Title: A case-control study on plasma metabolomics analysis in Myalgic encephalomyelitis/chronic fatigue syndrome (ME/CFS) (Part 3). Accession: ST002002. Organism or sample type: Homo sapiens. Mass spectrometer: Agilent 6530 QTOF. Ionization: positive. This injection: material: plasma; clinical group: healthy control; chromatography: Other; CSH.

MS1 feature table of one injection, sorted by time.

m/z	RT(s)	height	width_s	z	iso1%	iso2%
739.716	658	3.4e3	6	-	-	-
275.276	658	2.9e3	15	-	-	-
1012.923	658	7.9e3	7	1	68	48
752.727	658	6.4e3	6	1	66	-
998.911	659	1.3e4	8	1	73	-
134.099	659	3.6e3	20	-	-	-
984.890	659	3.3e3	7	-	-	-
889.807	659	2.5e3	10	-	-	-
159.027	659	2.4e3	8	-	-	-
254.242	659	3.2e3	6	-	-	-
752.564	659	2.9e3	43	-	-	-
440.220	659	2.6e3	7	-	-	-
136.068	660	2.5e3	4	-	-	-
255.234	660	6.6e3	6	-	-	-
838.784	661	1.1e4	10	1	56	23
748.038	661	3.1e3	14	-	-	-
426.203	661	3.0e3	4	-	-	-
1014.942	661	2.7e3	4	-	-	-
1001.944	661	2.5e3	5	-	-	-
165.111	661	2.4e3	6	-	-	-
952.896	661	5.2e3	3	-	-	-
242.226	661	4.5e3	5	-	-	-
888.809	661	3.9e3	10	-	-	-
199.173	661	3.6e3	7	-	-	-
269.249	661	3.5e3	9	-	-	-
560.950	661	3.1e3	21	-	-	-
593.956	661	2.6e3	7	-	-	-
910.864	662	5.1e3	5	-	-	-
873.832	662	4.3e3	3	-	-	-
258.818	662	2.5e3	20	-	-	-
938.901	662	8.6e3	6	-	-	-
238.210	662	4.3e3	16	-	-	-
236.169	662	3.6e3	4	-	-	-
550.625	662	3.3e3	9	1	48	-
1001.930	662	3.0e3	3	-	-	-
548.931	663	3.5e3	11	-	-	-
895.781	664	8.1e3	6	-	-	-
952.912	664	6.8e3	3	-	-	-
267.257	664	6.5e3	7	-	-	-
873.822	664	4.4e3	2	-	-	-
178.118	664	3.2e3	11	-	-	-
200.074	664	3.0e3	12	-	-	-
122.056	665	1.2e4	31	-	-	-
916.831	665	8.7e3	8	-	-	-
1574.423	665	3.2e3	4	1	77	83
194.117	665	2.8e3	5	-	-	-
545.934	665	3.1e3	6	-	-	-
256.818	665	3.0e3	3	-	-	-
206.091	666	4.4e3	5	-	-	-
390.280	667	2.9e3	7	-	-	-
740.728	667	2.8e3	5	1	75	-
536.914	667	2.5e3	12	-	-	-
426.199	668	4.1e3	13	-	-	-
242.224	668	4.9e3	14	-	-	-
256.821	668	3.7e3	22	-	-	-
194.115	668	3.1e3	6	-	-	-
352.108	668	2.4e3	9	-	-	-
726.707	669	2.9e3	6	-	-	-
153.137	669	5.0e3	109	-	-	-
138.127	669	4.3e3	18	-	-	-
440.215	670	4.4e3	9	-	-	-
138.906	670	3.9e3	11	-	-	-
250.988	670	2.8e3	10	-	-	-
268.260	670	2.4e3	5	-	-	-
136.066	671	3.0e3	4	-	-	-
955.843	671	3.8e3	4	-	-	-
544.921	671	2.4e3	26	-	-	-
857.758	672	6.7e3	6	-	-	-
195.122	672	4.0e3	13	-	-	-
533.906	672	3.7e3	37	-	-	-
230.139	672	3.1e3	9	-	-	-
281.165	672	2.8e3	4	-	-	-
521.889	672	2.5e3	10	-	-	-
252.226	673	3.4e3	25	-	-	-
606.974	673	4.0e3	43	-	-	-
919.847	673	3.7e3	8	-	-	-
947.882	674	1.3e4	7	-	-	-
977.923	674	1.1e4	9	-	-	-
899.746	674	5.3e3	7	-	-	-
858.759	674	4.0e3	6	-	-	-
550.628	674	3.8e3	17	-	-	-
300.288	674	3.7e3	6	-	-	-
238.213	674	3.6e3	3	-	-	-
894.845	674	5.1e3	11	1	64	-
855.806	674	3.9e3	6	1	32	-
136.064	674	3.2e3	2	-	-	-
941.740	674	3.1e3	3	-	-	-
707.670	674	2.7e3	8	-	-	-
924.884	675	8.3e3	7	-	-	-
967.740	675	4.2e3	3	-	-	-
194.118	675	2.7e3	6	-	-	-
778.596	675	2.5e3	19	-	-	-
1001.931	675	1.1e4	8	-	-	-
925.767	675	5.8e3	5	1	49	35
900.759	675	3.6e3	5	-	-	-
987.914	676	2.5e3	12	-	-	-
1014.940	676	6.3e3	9	1	79	-
1000.926	677	1.3e4	9	-	-	-
958.868	677	2.9e3	11	1	77	-
1002.935	678	5.4e3	7	-	-	-
302.145	678	4.1e3	30	-	-	-
254.822	678	3.7e3	21	-	-	-
256.819	678	3.0e3	12	-	-	-
545.930	678	2.7e3	11	-	-	-
539.903	678	2.5e3	13	-	-	-
136.066	678	3.4e3	6	-	-	-
300.148	679	5.0e3	25	-	-	-
1016.952	679	3.0e3	7	-	-	-
957.863	679	5.4e3	12	-	-	-
238.212	680	3.8e3	7	-	-	-
200.076	680	2.6e3	9	-	-	-
381.282	680	3.6e3	33	-	-	-
518.886	680	2.5e3	12	-	-	-
778.591	680	2.4e3	6	-	-	-
508.863	681	3.5e3	20	-	-	-
214.088	681	2.8e3	3	-	-	-
390.283	681	2.7e3	10	-	-	-
932.871	681	7.6e3	2	-	-	-
267.255	681	7.3e3	45	-	-	-
138.905	681	3.8e3	3	-	-	-
150.027	681	3.0e3	16	-	-	-
1003.947	681	2.7e3	6	-	-	-
956.862	682	7.2e3	8	-	-	-
764.723	682	6.2e3	6	1	58	29
740.727	682	6.0e3	5	1	49	-
749.692	682	5.5e3	4	-	-	-
138.127	682	3.9e3	10	-	-	-
670.643	682	3.8e3	6	1	50	-
779.737	682	3.6e3	4	-	-	-
256.822	682	3.5e3	12	-	-	-
862.818	682	3.2e3	6	-	-	-
712.693	682	2.7e3	5	-	-	-
754.738	682	6.4e3	6	1	50	-
750.694	682	6.4e3	8	-	-	-
778.739	682	6.4e3	6	1	55	-
352.248	682	5.2e3	26	-	-	-
1026.936	682	3.3e3	7	1	69	-
727.640	683	5.4e3	4	1	54	-
866.817	683	4.8e3	9	-	-	-
236.168	683	4.0e3	26	-	-	-
751.710	683	2.6e3	5	-	-	-
892.831	683	1.2e4	8	1	67	-
867.817	683	4.7e3	8	-	-	-
300.286	683	3.8e3	13	1	33	-
548.933	683	3.8e3	6	-	-	-
159.029	683	2.9e3	21	-	-	-
907.869	683	2.9e3	2	-	-	-
933.886	683	2.7e3	2	-	-	-
726.704	683	2.7e3	5	-	-	-
919.852	684	5.2e3	9	-	-	-
946.897	684	2.6e3	2	-	-	-
206.091	684	4.5e3	11	-	-	-
254.240	684	2.9e3	4	-	-	-
836.804	684	2.4e3	5	-	-	-
194.117	685	3.5e3	17	-	-	-
502.819	685	2.8e3	12	-	-	-
592.955	685	4.2e3	41	-	-	-
195.123	685	2.6e3	4	-	-	-
918.849	686	5.1e3	8	-	-	-
894.839	686	4.2e3	10	-	-	-
134.101	686	2.4e3	4	-	-	-
242.224	686	6.4e3	16	-	-	-
269.250	686	2.7e3	20	-	-	-
281.167	687	3.4e3	15	-	-	-
548.926	687	4.1e3	38	-	-	-
440.216	688	4.5e3	18	-	-	-
550.624	688	3.6e3	17	-	-	-
198.179	688	2.7e3	14	-	-	-
338.092	688	5.0e3	23	-	-	-
254.824	688	3.6e3	6	-	-	-
524.881	688	3.1e3	15	-	-	-
136.070	688	2.9e3	21	-	-	-
352.108	688	2.7e3	16	-	-	-
195.120	689	3.6e3	14	-	-	-
368.274	689	2.4e3	4	-	-	-
198.861	689	2.6e3	17	-	-	-
167.151	690	2.8e3	23	-	-	-
205.184	690	2.5e3	9	-	-	-
964.919	690	4.4e3	5	-	-	-
480.390	690	3.9e3	7	-	-	-
453.228	692	7.6e3	23	1	19	-
924.013	692	3.1e3	52	-	-	-
502.823	692	2.9e3	12	-	-	-
250.987	692	2.5e3	13	-	-	-
159.026	692	2.5e3	4	-	-	-
254.821	692	3.6e3	3	-	-	-
200.074	693	2.5e3	10	-	-	-
195.124	694	4.1e3	4	-	-	-
323.197	694	2.9e3	9	-	-	-
450.361	694	2.7e3	9	-	-	-
934.866	695	7.0e3	5	-	-	-
138.123	695	3.9e3	17	-	-	-
196.864	695	3.4e3	47	-	-	-
963.910	695	3.3e3	3	-	-	-
922.877	695	3.2e3	8	1	72	-
254.243	695	2.9e3	4	-	-	-
390.285	696	2.7e3	13	-	-	-
1016.956	696	6.6e3	6	1	79	29
300.150	696	5.1e3	7	-	-	-
150.029	696	2.9e3	5	-	-	-
950.908	697	1.3e4	6	1	62	20
964.923	697	9.4e3	6	1	61	22
1002.940	697	8.9e3	7	1	74	46
228.105	697	5.3e3	19	-	-	-
962.909	697	4.9e3	6	-	-	-
230.138	697	3.6e3	3	-	-	-
948.891	697	3.5e3	7	-	-	-
911.802	697	4.0e3	6	1	68	-
199.173	697	3.1e3	11	-	-	-
214.087	697	2.6e3	6	-	-	-
937.869	697	2.6e3	4	-	-	-
269.250	698	2.7e3	4	-	-	-
300.145	699	3.7e3	4	-	-	-
935.873	699	3.0e3	9	-	-	-
456.453	699	3.0e3	6	-	-	-
470.471	699	4.8e3	4	-	-	-
550.628	699	3.4e3	14	-	-	-
1042.969	699	3.3e3	6	1	95	43
356.348	700	4.0e3	8	-	-	-
230.142	700	3.8e3	8	-	-	-
135.084	700	6.6e3	32	-	-	-
1028.956	700	6.6e3	5	1	75	-
381.287	700	3.3e3	6	-	-	-
768.748	701	3.5e3	13	-	-	-
579.293	701	3.0e3	4	-	-	-
194.117	701	2.6e3	7	-	-	-
797.784	701	2.5e3	2	-	-	-
480.394	701	1.1e4	60	-	-	-
413.266	701	8.2e3	34	1	42	-
984.894	701	5.8e3	3	1	79	-
300.288	701	4.3e3	4	-	-	-
258.098	701	3.1e3	16	-	-	-
494.407	701	3.0e3	6	-	-	-
138.126	701	2.5e3	7	-	-	-
746.627	702	4.6e3	8	1	35	-
709.677	702	3.1e3	7	-	-	-
283.262	702	2.5e3	10	-	-	-
238.211	702	6.0e3	17	-	-	-
150.026	702	5.1e3	8	-	-	-
338.228	702	2.9e3	4	-	-	-
198.862	702	2.7e3	5	-	-	-
239.147	702	2.5e3	3	-	-	-
159.029	702	2.4e3	3	-	-	-
1441.324	703	3.1e3	6	-	-	-
161.131	703	2.9e3	6	-	-	-
894.844	703	2.7e3	11	-	-	-
175.146	703	2.4e3	6	-	-	-
745.625	703	7.8e3	7	-	-	-
300.142	703	3.4e3	3	-	-	-
664.455	703	3.2e3	9	1	34	-
195.124	704	4.7e3	5	-	-	-
313.285	704	2.8e3	6	-	-	-
386.377	704	5.6e3	6	-	-	-
219.209	704	4.4e3	5	-	-	-
243.209	704	4.1e3	6	-	-	-
984.898	704	3.9e3	2	-	-	-
506.419	704	2.8e3	8	-	-	-
465.378	704	2.7e3	30	-	-	-
134.099	704	2.6e3	11	-	-	-
738.701	705	4.0e3	6	1	42	-
313.289	705	3.6e3	5	-	-	-
864.831	705	3.5e3	3	1	60	-
257.227	705	3.4e3	6	-	-	-
465.372	705	3.3e3	4	-	-	-
1494.273	705	2.4e3	4	1	102	100
787.609	705	8.9e3	5	1	66	47
242.120	705	3.6e3	14	-	-	-
905.526	705	3.1e3	5	1	75	-
206.089	706	9.0e3	9	-	-	-
737.692	706	5.0e3	6	-	-	-
947.877	706	3.6e3	5	-	-	-
903.531	706	2.8e3	5	1	62	-
259.239	706	2.7e3	4	-	-	-
352.247	706	8.6e3	13	1	29	-
663.453	706	5.7e3	32	-	-	-
946.881	706	4.5e3	6	1	71	-
961.845	706	2.9e3	5	1	69	-
920.862	707	4.3e3	5	-	-	-
852.799	707	3.7e3	11	-	-	-
1431.355	707	3.2e3	3	1	119	-
876.798	707	3.1e3	15	-	-	-
972.894	707	3.0e3	4	1	88	-
824.764	707	2.6e3	6	1	69	-
300.147	707	3.3e3	3	-	-	-
960.849	707	2.8e3	3	-	-	-
338.233	707	2.8e3	21	-	-	-
338.338	707	2.4e3	5	-	-	-
754.722	708	2.6e3	18	-	-	-
138.128	709	3.5e3	2	-	-	-
440.216	709	3.4e3	19	-	-	-
426.202	709	2.8e3	21	-	-	-
159.028	709	2.7e3	7	-	-	-
323.193	710	2.7e3	2	-	-	-
764.576	710	1.0e4	107	1	64	-
453.228	710	6.2e3	16	-	-	-
978.938	710	5.8e3	7	-	-	-
300.287	710	3.6e3	9	-	-	-
195.123	710	3.6e3	3	-	-	-
593.963	710	2.6e3	4	-	-	-
414.264	710	2.5e3	3	-	-	-
738.711	711	4.4e3	5	1	50	39
338.092	711	3.6e3	11	-	-	-
1004.956	712	1.0e4	3	1	61	28
1018.970	712	6.7e3	3	1	51	33
979.941	712	4.1e3	6	1	42	-
992.952	712	4.0e3	6	1	59	-
265.142	712	3.0e3	5	-	-	-
937.887	712	2.9e3	4	-	-	-
751.561	712	1.2e4	102	-	-	-
1030.970	712	1.2e4	4	1	75	33
986.910	712	1.1e4	4	1	76	48
908.863	712	1.1e4	7	1	67	24
1044.984	712	7.5e3	5	1	77	-
1056.988	712	5.3e3	4	1	86	-
766.587	713	2.6e3	4	-	-	-
256.819	713	4.1e3	23	-	-	-
1071.002	713	3.7e3	4	1	75	-
196.863	713	2.9e3	4	-	-	-
238.211	714	5.4e3	15	-	-	-
435.320	714	5.2e3	35	-	-	-
188.056	714	4.1e3	26	-	-	-
606.970	714	3.6e3	9	-	-	-
923.882	714	3.5e3	8	-	-	-
494.410	714	3.3e3	10	-	-	-
944.880	715	2.6e3	8	-	-	-
135.084	715	7.4e3	52	-	-	-
187.059	715	4.5e3	14	-	-	-
199.173	715	3.4e3	3	-	-	-
521.893	715	2.8e3	43	-	-	-
195.121	715	2.5e3	4	-	-	-
948.893	716	2.9e3	5	-	-	-
242.122	716	3.3e3	7	-	-	-
975.910	717	2.5e3	5	-	-	-
752.721	718	5.3e3	6	1	63	-
922.872	718	3.7e3	5	-	-	-
195.125	718	3.1e3	5	-	-	-
138.906	718	4.7e3	18	-	-	-
593.954	718	2.7e3	10	-	-	-
578.942	718	2.5e3	9	-	-	-
1058.996	719	6.5e3	3	1	78	-
393.287	719	3.2e3	8	-	-	-
1032.981	720	6.2e3	3	1	76	-
936.895	720	5.9e3	4	1	59	34
1073.015	720	4.4e3	3	1	79	-
1047.007	720	4.0e3	3	1	78	-
1020.982	720	3.2e3	3	-	-	-
1014.944	720	3.1e3	3	1	93	-
254.823	720	3.2e3	16	-	-	-
1006.973	720	2.9e3	5	-	-	-
265.146	720	2.7e3	10	-	-	-
144.174	721	9.6e3	56	-	-	-
159.030	721	3.2e3	9	-	-	-
450.356	721	2.5e3	6	-	-	-
524.883	722	4.2e3	19	-	-	-
167.154	722	3.0e3	7	-	-	-
946.891	722	2.8e3	8	1	79	-
198.863	722	3.4e3	6	-	-	-
303.306	722	2.8e3	10	-	-	-
593.961	722	2.5e3	6	-	-	-
950.909	723	4.0e3	11	-	-	-
852.799	723	5.8e3	13	-	-	-
242.227	723	4.7e3	6	-	-	-
533.907	723	3.9e3	23	-	-	-
138.126	723	3.8e3	30	-	-	-
965.922	723	2.5e3	8	-	-	-
778.615	724	3.3e3	12	-	-	-
560.949	724	3.3e3	28	-	-	-
960.842	724	2.4e3	3	-	-	-
922.878	724	4.1e3	2	-	-	-
578.939	724	2.8e3	21	-	-	-
1032.868	724	2.7e3	9	1	93	89
990.941	725	4.5e3	4	-	-	-
853.802	725	4.2e3	15	-	-	-
1017.959	725	3.4e3	2	1	43	-
894.849	725	3.3e3	9	-	-	-
1016.969	725	3.3e3	3	-	-	-
390.284	725	3.3e3	14	-	-	-
545.931	725	3.0e3	29	-	-	-
252.226	726	5.5e3	16	-	-	-
880.830	726	4.3e3	14	1	70	27
748.037	726	2.7e3	9	-	-	-
666.619	726	3.5e3	22	1	62	-
824.768	726	3.5e3	17	-	-	-
140.903	726	3.0e3	17	-	-	-
302.148	726	3.0e3	6	-	-	-
254.242	727	4.2e3	22	-	-	-
876.803	727	3.5e3	4	-	-	-
265.142	727	3.2e3	7	-	-	-
502.823	727	2.7e3	24	-	-	-
664.459	727	2.6e3	34	-	-	-
258.101	727	2.5e3	3	-	-	-
922.878	728	4.8e3	4	-	-	-
370.351	728	3.8e3	5	-	-	-
544.922	728	3.7e3	41	-	-	-
247.018	728	3.4e3	6	-	-	-
408.252	728	2.5e3	12	-	-	-
406.263	728	2.4e3	4	-	-	-
1389.166	729	2.6e3	5	-	-	-
1074.913	729	6.4e3	12	1	94	67
187.057	729	4.6e3	6	-	-	-
